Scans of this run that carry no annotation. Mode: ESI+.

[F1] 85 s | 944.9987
- +++ >25%: 181.0916 615.3547 711.8888 717.2032 745.7777 763.3750 797.8974 798.0211 835.7012 872.2686

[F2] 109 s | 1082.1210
- +++ >25%: 144.0799 161.1066
- ++ 5-25%: 127.0504 145.0900 146.0841 161.1709 162.1109 952.6608

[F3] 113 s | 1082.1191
- +++ >25%: 144.0796
- ++ 5-25%: 117.0488 145.0830 161.1070 162.1145 281.2130 790.8132 792.8628 944.0983 1022.9409

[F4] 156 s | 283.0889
- +++ >25%: 136.0612
- ++ 5-25%: 95.1012 119.0344 137.0634 170.9563 185.1475 244.9379
- + <5%: 149.0140 217.1026 242.8855

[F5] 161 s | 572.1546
- +++ >25%: 152.0558
- ++ 5-25%: 136.0609 153.0580 225.0832 289.1444 311.9669 316.8968 362.0880 415.0040 436.8569

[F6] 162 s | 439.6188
- +++ >25%: 136.0617 332.0728
- ++ 5-25%: 112.0499 120.0759 152.0552 216.0883 279.1312 291.9567 302.1607 412.0578

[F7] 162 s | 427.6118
- +++ >25%: 112.0479 136.0605 216.0875
- ++ 5-25%: 110.0742 170.0624 192.0777 332.0740 347.3174 354.0517 412.2073

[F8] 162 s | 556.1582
- +++ >25%: 136.0609
- ++ 5-25%: 127.0481 137.0638 207.0736 216.0878 420.8586 421.8717 426.3883 456.3238 478.8984

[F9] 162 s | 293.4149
- +++ >25%: 136.0601
- ++ 5-25%: 137.0653 162.1197 239.9449 247.1658 247.9706 250.9220 270.9037 270.9594 279.9931

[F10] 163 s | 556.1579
- +++ >25%: 136.0599 137.0649
- ++ 5-25%: 112.0519 159.0730 219.0009 226.1202 239.0824 342.9102 422.3334 494.2093

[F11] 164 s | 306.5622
- +++ >25%: 112.0523 120.9913 128.0572 208.8976 216.0481 219.0951 247.9691 259.9419 265.9799 271.9133

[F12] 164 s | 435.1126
- +++ >25%: 136.0614 216.0873
- ++ 5-25%: 116.0689 132.0996 152.0587 161.0522 171.1385 296.9320 305.0479 314.1781

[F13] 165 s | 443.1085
- +++ >25%: 136.0611 152.0552 216.0823
- ++ 5-25%: 112.0501 137.0633 295.1241 330.3790 332.9450 350.9913 376.3817

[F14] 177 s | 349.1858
- +++ >25%: 349.1831
- ++ 5-25%: 118.0866 130.0990 185.0851 220.0034 242.9444 250.9061 254.8684 303.8858 326.9983

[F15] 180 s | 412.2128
- +++ >25%: 184.0720
- ++ 5-25%: 107.0845 107.9651 124.0756 211.1299 239.1534 262.9993 298.8868 370.8811 372.6769

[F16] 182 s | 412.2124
- +++ >25%: 144.0688 184.0729 341.2376
- ++ 5-25%: 99.0561 130.0491 168.9328 183.1599 185.0690 227.1331 282.0449

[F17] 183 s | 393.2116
- +++ >25%: 393.2072
- ++ 5-25%: 112.0458 175.1138 186.0968 200.1034 216.9007 257.0723 262.1708 295.1862 356.0848

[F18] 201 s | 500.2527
- +++ >25%: 104.1062 255.1417
- ++ 5-25%: 132.0996 239.1101 252.0233 283.1386 298.9691 332.8941 389.4113 500.2486

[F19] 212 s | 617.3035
- +++ >25%: 159.0908 617.3034
- ++ 5-25%: 103.0491 457.4850 477.7188 486.7256 496.9696 508.7639 529.8063 608.8073

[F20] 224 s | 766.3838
- +++ >25%: 602.2634 766.3779
- ++ 5-25%: 134.0833 272.9545 361.2549 507.2004 591.7893 599.1418 660.7922 735.5789

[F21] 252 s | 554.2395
- +++ >25%: 249.1830 277.1797 278.1817 351.2128
- ++ 5-25%: 106.0506 111.0452 137.0592 179.1048 232.1726 364.2080

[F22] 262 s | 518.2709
- +++ >25%: 297.0973 518.2728
- ++ 5-25%: 178.0014 183.1116 216.9857 245.1492 339.1404 362.8539 378.2148 390.8705

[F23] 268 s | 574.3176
- +++ >25%: 184.0726
- ++ 5-25%: 183.1224 239.0307 301.2038 386.2690 449.8645 454.7912 477.2501 532.1600 559.1912

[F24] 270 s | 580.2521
- +++ >25%: 161.1332 303.1949 377.2278
- ++ 5-25%: 131.0863 137.0602 267.1744 285.1874 304.1983 307.1249 519.6096

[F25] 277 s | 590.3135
- +++ >25%: 107.9629 184.0718
- ++ 5-25%: 122.1015 125.0550 200.1519 251.1898 325.1976 339.0735 381.1067 447.9068

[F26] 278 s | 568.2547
- +++ >25%: 249.1818 277.1798 351.2125
- ++ 5-25%: 137.0597 175.1109 221.1948 231.1730 352.2165 364.2156 383.2430

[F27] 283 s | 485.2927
- +++ >25%: 131.0840 197.1315 209.1340 327.7191 412.2814 413.2824 422.7516 423.2387 430.2958 470.2816

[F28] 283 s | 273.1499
- +++ >25%: 95.0471 128.0350 152.9473 170.9592 188.9666 189.1041 226.1238 235.1328 244.1336 253.1414

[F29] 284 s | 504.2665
- +++ >25%: 271.0646 306.1248 502.4473 504.2663
- ++ 5-25%: 203.0516 227.0494 253.1498 362.6568 423.9965 486.2509

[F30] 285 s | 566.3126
- +++ >25%: 184.0735 277.1815
- ++ 5-25%: 104.1105 155.0081 231.1725 249.1865 278.1854 352.2315 383.2375 422.5138

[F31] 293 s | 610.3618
- +++ >25%: 524.2828 525.2918
- ++ 5-25%: 104.1035 132.1038 345.9800 407.3329 409.9641 431.1109 480.7907 506.2614

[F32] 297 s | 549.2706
- +++ >25%: 549.2691
- ++ 5-25%: 129.0979 161.9453 173.0945 173.1329 209.0737 250.1697 387.2202 439.1558 500.0769

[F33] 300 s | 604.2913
- +++ >25%: 104.1067 155.1043 156.1106 184.0712 185.0757 419.2751
- ++ 5-25%: 137.0981 211.1307 265.1701 382.9675

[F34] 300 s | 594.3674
- +++ >25%: 132.1011 594.3652
- ++ 5-25%: 79.8811 104.1077 257.2001 303.1991 346.1846 381.1778 432.9027 576.3540

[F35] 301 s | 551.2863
- +++ >25%: 549.2642 551.2839
- ++ 5-25%: 166.0510 259.0772 358.1271 360.9082 389.2282 441.0566 441.9640 548.2658

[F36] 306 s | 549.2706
- +++ >25%: 549.2670
- ++ 5-25%: 132.0976 369.1996 375.0438 375.8536 418.0549 452.1719 486.9022 534.3405 547.2542

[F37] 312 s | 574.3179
- +++ >25%: 184.0740
- ++ 5-25%: 215.0754 221.1120 348.1415 402.8628 448.2092 457.8388 494.9535 511.1425 515.2739

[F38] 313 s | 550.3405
- +++ >25%: 104.1074 550.3397
- ++ 5-25%: 132.1016 178.1055 184.0758 245.1052 286.0496 294.0142 387.9716 534.3456

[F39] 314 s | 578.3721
- +++ >25%: 578.3692
- ++ 5-25%: 104.1089 132.0986 146.9707 176.1553 178.1143 184.0780 378.9807 519.2033 560.3587

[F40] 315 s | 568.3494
- +++ >25%: 442.2415 443.2461
- ++ 5-25%: 104.1087 105.1064 132.1004 268.0909 328.0359 331.0685 388.1482 507.1145

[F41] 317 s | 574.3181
- +++ >25%: 184.0740
- ++ 5-25%: 116.0520 125.0019 225.9832 316.9647 367.1759 436.9743 448.2137 464.7210 481.1537

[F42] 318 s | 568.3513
- +++ >25%: 104.1071 132.1031 184.0721 306.1519 360.1954 361.2103 362.2111
- ++ 5-25%: 176.0816 442.2414 443.2408

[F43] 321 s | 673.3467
- +++ >25%: 105.0710 119.0848 145.0484 163.0608 173.1310 183.1144 215.1778 239.1757 240.1873 257.1866

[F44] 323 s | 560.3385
- +++ >25%: 184.0719
- ++ 5-25%: 185.0775 215.1274 293.0521 351.0803 375.3935 376.1689 380.8616 384.9974 453.8352

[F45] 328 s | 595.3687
- +++ >25%: 468.2606
- ++ 5-25%: 104.1064 132.1005 469.2619 470.2660
- + <5%: 307.1600 354.0900 373.1004 386.2137 407.3141

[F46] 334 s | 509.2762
- +++ >25%: 509.2729
- ++ 5-25%: 158.9704 203.0526 255.1167 305.2060 311.0609 321.1591 335.1534 375.4292 400.0199

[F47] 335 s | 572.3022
- +++ >25%: 104.1068 129.0549 145.1040 157.1003 175.1494 387.2911 389.2274
- ++ 5-25%: 201.1587 307.1911 344.2795

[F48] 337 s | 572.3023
- +++ >25%: 387.2944
- ++ 5-25%: 91.0561 107.0861 129.0720 173.0185 189.1629 217.1982 279.1849 289.1923 371.8174

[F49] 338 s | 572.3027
- +++ >25%: 131.0860 173.0210 387.2863 388.2906
- ++ 5-25%: 95.0835 121.1011 129.0504 133.1027 201.1293 327.0854

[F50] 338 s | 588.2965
- +++ >25%: 184.0735 191.1429 329.2458 387.2893 403.2822
- ++ 5-25%: 171.1143 173.1296 189.1250 311.2328 404.2851

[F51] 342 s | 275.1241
- +++ >25%: 131.0008 147.0301 156.0348 191.0246
- ++ 5-25%: 104.0111 110.0109 132.0023 140.9850 149.0139 233.0308

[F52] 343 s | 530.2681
- +++ >25%: 211.2087 285.2418
- ++ 5-25%: 247.2249 275.1215 398.1752 406.0248 419.7003 449.7333 484.2489 530.2606

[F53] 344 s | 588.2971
- +++ >25%: 184.0728 217.1655 403.2853
- ++ 5-25%: 104.1106 147.1178 167.1448 456.8466 478.1755 530.2432 543.3407

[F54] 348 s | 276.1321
- +++ >25%: 119.0842 131.0011 147.0311 149.0124 156.0349
- ++ 5-25%: 128.0266 152.9492 158.9949 217.0381 233.0307

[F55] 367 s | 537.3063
- +++ >25%: 397.7744 537.3046
- ++ 5-25%: 145.0471 207.1360 223.1232 268.0620 304.9941 323.1846 422.1504 426.1753

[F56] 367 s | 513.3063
- +++ >25%: 513.3032
- ++ 5-25%: 52.0423 156.0383 156.9769 158.9931 165.1290 184.0706 239.1629 355.2216 375.1210

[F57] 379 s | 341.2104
- +++ >25%: 91.0531 105.0681 119.0851 142.0783 145.1018 149.0944 161.1307 169.1005 178.0917 227.1784

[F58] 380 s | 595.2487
- +++ >25%: 595.2469
- ++ 5-25%: 132.0999 217.1939 264.9691 266.9713 282.9815 300.9854 339.0047 369.2009 429.7339

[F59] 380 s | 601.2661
- +++ >25%: 601.2651
- ++ 5-25%: 97.1011 159.1136 231.1191 309.0006 337.2701 433.2075 461.8080 467.7539 501.3368

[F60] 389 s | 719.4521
- +++ >25%: 371.2191 372.2237
- ++ 5-25%: 184.0722 195.0937 262.9311 281.2026 361.1792 415.2144 447.1278 470.8748

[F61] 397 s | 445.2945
- +++ >25%: 191.0593 217.0938 266.1813 318.1450 443.2461 443.2848 445.2923
- ++ 5-25%: 190.1664 205.1523 381.2274

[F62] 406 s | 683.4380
- +++ >25%: 104.1062 119.0834 191.1004 341.2024 357.1840 365.2126 371.1833 373.2351 521.2335 537.1742

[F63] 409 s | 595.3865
- +++ >25%: 595.3776
- ++ 5-25%: 191.0871 221.0707 239.1566 347.2547 348.1565 373.2344 383.9371 490.2628 549.3002

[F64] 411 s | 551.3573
- +++ >25%: 551.3556
- ++ 5-25%: 123.1201 184.0709 195.0000 209.0883 270.3250 282.1058 313.1218 325.1773 355.2371

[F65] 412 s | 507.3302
- +++ >25%: 507.3274
- ++ 5-25%: 238.1299 282.8981 343.1137 353.0755 380.1485 381.1891 385.8912 445.2667 460.1587

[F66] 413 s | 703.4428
- +++ >25%: 363.2145
- ++ 5-25%: 85.9380 124.1244 173.0943 184.0717 331.1504 339.2720 364.2147 373.2406 400.2189

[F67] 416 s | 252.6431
- +++ >25%: 118.9189 136.9303 154.9430 172.9529
- ++ 5-25%: 125.0395 145.0132 190.9622 192.0592 212.1520 228.9800

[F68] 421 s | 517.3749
- +++ >25%: 97.0264 107.9650 119.0922 167.0908 169.0697 173.0835 200.0478 221.9352 375.2435 476.9142

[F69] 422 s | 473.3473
- +++ >25%: 473.3432
- ++ 5-25%: 123.0405 155.0703 162.9268 189.0161 196.0433 231.8971 256.8969 284.8763 409.8437

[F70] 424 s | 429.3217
- +++ >25%: 429.3161
- ++ 5-25%: 144.9917 161.1329 169.0750 274.9013 311.3010 387.2212 389.2526 390.2470 427.3092

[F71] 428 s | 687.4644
- +++ >25%: 355.2267 356.2287
- ++ 5-25%: 124.0627 140.1165 146.0221 194.1174 311.1424 353.2050 520.8043 587.1533

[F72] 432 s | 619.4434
- +++ >25%: 184.0706 619.4413
- ++ 5-25%: 101.1169 270.2755 288.9181 307.8891 346.0172 393.1873 401.2310 591.2631

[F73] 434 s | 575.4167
- +++ >25%: 575.4110
- ++ 5-25%: 107.9651 280.2929 280.9464 355.2286 390.2997 403.2702 409.8995 457.2427 494.3426

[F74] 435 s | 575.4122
- +++ >25%: 575.4155
- ++ 5-25%: 106.0608 111.0829 134.9235 196.1238 289.1512 339.8952 404.4900 413.9628 446.6782

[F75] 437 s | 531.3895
- +++ >25%: 531.3831
- ++ 5-25%: 200.2026 242.9566 247.1687 330.2088 348.0481 387.2580 389.8825 403.2137 474.2796

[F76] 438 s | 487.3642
- +++ >25%: 487.3575
- ++ 5-25%: 184.0767 185.0501 268.0745 335.0912 368.2042 401.2704 404.2809 405.2749 467.1559

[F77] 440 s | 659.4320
- +++ >25%: 329.2108 353.2090
- ++ 5-25%: 187.1517 252.1914 307.2436 328.0616 354.2112 418.8775 488.2296 579.3375

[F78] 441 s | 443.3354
- +++ >25%: 443.3361
- ++ 5-25%: 192.9512 193.0037 228.9754 244.1185 261.1435 315.2268 319.1042 411.2664 413.0361

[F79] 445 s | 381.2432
- +++ >25%: 115.0506 154.0778 159.1141 175.1082 179.1431 190.1417 202.1533 225.1727 304.2191 379.2521

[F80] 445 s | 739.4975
- +++ >25%: 381.2401
- ++ 5-25%: 251.0576 290.1503 357.2230 363.2590 382.2446 402.2706 461.1830 571.7783 737.4963

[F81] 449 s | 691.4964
- +++ >25%: 357.2386 358.2472
- ++ 5-25%: 326.1068 353.2128 359.2493 375.2634 409.1627 427.2768 539.1144 540.1268

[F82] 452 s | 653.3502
- +++ >25%: 575.3140 576.3243 593.3199 635.3308 653.3453
- ++ 5-25%: 159.1160 433.2314 532.3312 557.3027 561.2795

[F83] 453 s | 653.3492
- +++ >25%: 575.3145 653.3444
- ++ 5-25%: 557.3009 576.3128 577.3055 593.3229 594.3145 609.3651 635.3332 636.3450

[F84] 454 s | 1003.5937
- +++ >25%: 373.2355 374.2403
- ++ 5-25%: 164.0813 193.0811 215.1406 233.1446 245.1133 246.1186 355.2259 653.3488

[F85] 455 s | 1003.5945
- +++ >25%: 373.2327 374.2361 653.3413
- ++ 5-25%: 181.0835 182.0891 193.0808 245.1079 355.2286 372.2139 677.1395

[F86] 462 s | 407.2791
- +++ >25%: 295.1477 407.2758
- ++ 5-25%: 135.1135 149.0203 156.9945 169.0444 190.1360 296.1515 321.2629 329.1476

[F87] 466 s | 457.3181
- +++ >25%: 457.3124
- ++ 5-25%: 138.0602 141.0861 151.0741 185.0746 215.9111 225.1103 314.2033 355.2065 397.2585

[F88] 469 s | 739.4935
- +++ >25%: 381.2378
- ++ 5-25%: 379.4377 382.2438 382.9892 383.2435 519.8713 568.8168
- + <5%: 126.0852 379.1703 470.7883

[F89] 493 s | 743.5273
- +++ >25%: 383.2541
- ++ 5-25%: 102.0717 200.9478 303.8899 322.0372 369.1817 379.2178 384.2560 443.2599 608.2185

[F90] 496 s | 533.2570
- +++ >25%: 515.2422 516.2509 533.2545
- ++ 5-25%: 293.1517 381.1346 451.2919 478.3155 486.3400 505.2580 531.3876

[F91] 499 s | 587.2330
- +++ >25%: 587.2279
- ++ 5-25%: 220.1665 317.8690 484.2130 500.2863 511.2147 527.1998 527.3005 543.2300 544.2503

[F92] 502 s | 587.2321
- +++ >25%: 543.2416 587.2278
- ++ 5-25%: 256.8236 294.9368 303.1550 323.1562 392.8562 482.1976 511.2107 544.2303

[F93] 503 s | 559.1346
- +++ >25%: 559.1315
- ++ 5-25%: 165.9228 200.9512 226.9566 273.1428 278.9024 304.9213 342.8817 487.3462 557.4332

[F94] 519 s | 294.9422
- +++ >25%: 98.0976 256.2623
- ++ 5-25%: 107.9628 204.9553 214.2147 219.1390 221.1232 227.9551 237.1075 293.1747

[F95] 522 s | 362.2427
- +++ >25%: 149.0229 362.2405
- ++ 5-25%: 123.0803 124.0803 143.0765 149.1334 179.1345 205.1956 237.1086 304.2303

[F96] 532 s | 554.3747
- +++ >25%: 552.3517 554.3675
- ++ 5-25%: 209.0999 216.9183 265.1768 402.1693 404.9159 427.2245 551.3607 552.3097

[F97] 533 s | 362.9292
- +++ >25%: 158.9665 160.1153 162.1261 179.1514 243.0457 261.1198 300.8914 305.1386 324.1176 361.2506

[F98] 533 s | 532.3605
- +++ >25%: 532.3633
- ++ 5-25%: 201.9625 227.9544 243.9416 262.9271 268.9505 306.8444 315.1374 380.8187 530.7868

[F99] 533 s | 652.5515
- +++ >25%: 652.5494
- ++ 5-25%: 95.0903 130.0002 165.1690 207.1800 269.9534 280.9051 321.1292 338.3110 521.3927

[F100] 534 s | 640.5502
- +++ >25%: 297.2050 640.5549
- ++ 5-25%: 103.0383 175.0327 217.1888 233.9176 267.2666 401.2445 453.8510 563.0870

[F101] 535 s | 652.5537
- +++ >25%: 158.9610 652.5507
- ++ 5-25%: 107.9680 119.1080 165.1679 226.9512 275.1206 294.9319 309.2051 323.2502

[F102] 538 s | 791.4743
- +++ >25%: 729.4799 791.4757
- ++ 5-25%: 184.0724 465.2202 515.2501 517.2913 726.4738 730.4673 788.5562 789.5616

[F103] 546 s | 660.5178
- +++ >25%: 262.2535 500.4807 518.4933 519.4947
- ++ 5-25%: 263.2542 280.2601 501.4827 598.4729 599.4654 641.5193

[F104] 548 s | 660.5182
- +++ >25%: 262.2539 500.4810 501.4877 518.4922
- ++ 5-25%: 165.1572 264.2730 280.2660 519.4995 522.0989 598.4641

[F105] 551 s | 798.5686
- +++ >25%: 184.0727
- ++ 5-25%: 226.9528 331.2222 335.1250 405.2401 482.3555 593.6426 619.4813 683.8241 733.5377

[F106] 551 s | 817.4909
- +++ >25%: 817.4894
- ++ 5-25%: 184.0745 215.8002 226.9506 255.1711 463.3537 515.2551 723.7333 762.4729 777.8351

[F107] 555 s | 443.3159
- +++ >25%: 411.2861 412.2939 443.3111
- ++ 5-25%: 127.0726 149.0284 182.9953 261.0981 321.1226 389.2876 399.1716

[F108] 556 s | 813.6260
- +++ >25%: 443.3125 444.3153
- ++ 5-25%: 184.0747 284.9160 336.9276 388.8731 404.9113 427.8601 458.8562 540.8844

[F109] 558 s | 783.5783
- +++ >25%: 184.0723 393.2978 394.2997 413.2627
- ++ 5-25%: 226.9502 310.9217 414.2680 415.2747 446.9018 511.3139

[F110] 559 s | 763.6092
- +++ >25%: 184.0742 393.2956
- ++ 5-25%: 185.0773 200.9536 218.9100 226.9562 336.9179 394.2927 395.3192 610.8027

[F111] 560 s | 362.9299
- +++ >25%: 90.9685 134.0948 158.9613 162.0994 179.1419 220.0093 226.9467 275.1488 332.2518 361.2357

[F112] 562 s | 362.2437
- +++ >25%: 362.2407
- ++ 5-25%: 90.9759 135.0849 158.9623 205.1488 226.9453 230.0569 251.1103 261.1426 331.2545

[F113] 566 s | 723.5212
- +++ >25%: 226.9548 723.5192
- ++ 5-25%: 243.9390 335.1870 352.9080 391.9027 411.8815 520.8406 526.8121 605.4742

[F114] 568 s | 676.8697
- +++ >25%: 200.9522 226.9502 336.9284
- ++ 5-25%: 216.9449 264.9303 268.9415 317.2095 323.2280 347.9417 404.9182

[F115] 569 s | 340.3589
- +++ >25%: 340.3554
- ++ 5-25%: 88.0744 209.0702 209.0903 282.1548 284.2916 298.3017 323.1301

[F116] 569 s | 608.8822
- +++ >25%: 200.9511
- ++ 5-25%: 123.0445 226.9561 252.8738 336.9282 385.2477 393.2969 409.2907 605.4275 606.4340

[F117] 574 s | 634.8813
- +++ >25%: 158.9627 226.9503 291.1581
- ++ 5-25%: 226.9755 228.9573 287.1951 313.0258 406.3412 575.4342 598.8257

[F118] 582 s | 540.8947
- +++ >25%: 200.9522
- ++ 5-25%: 132.9813 160.9665 230.9342 269.8666 331.2084 336.9301 473.3319 475.3561 538.3985

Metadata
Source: Acropora yongei
Mass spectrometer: maXis
Extract: 70% methanol
Material: coral tissue extract
Method: C18 UPLC, positive ESI, maXis Q-TOF
Study: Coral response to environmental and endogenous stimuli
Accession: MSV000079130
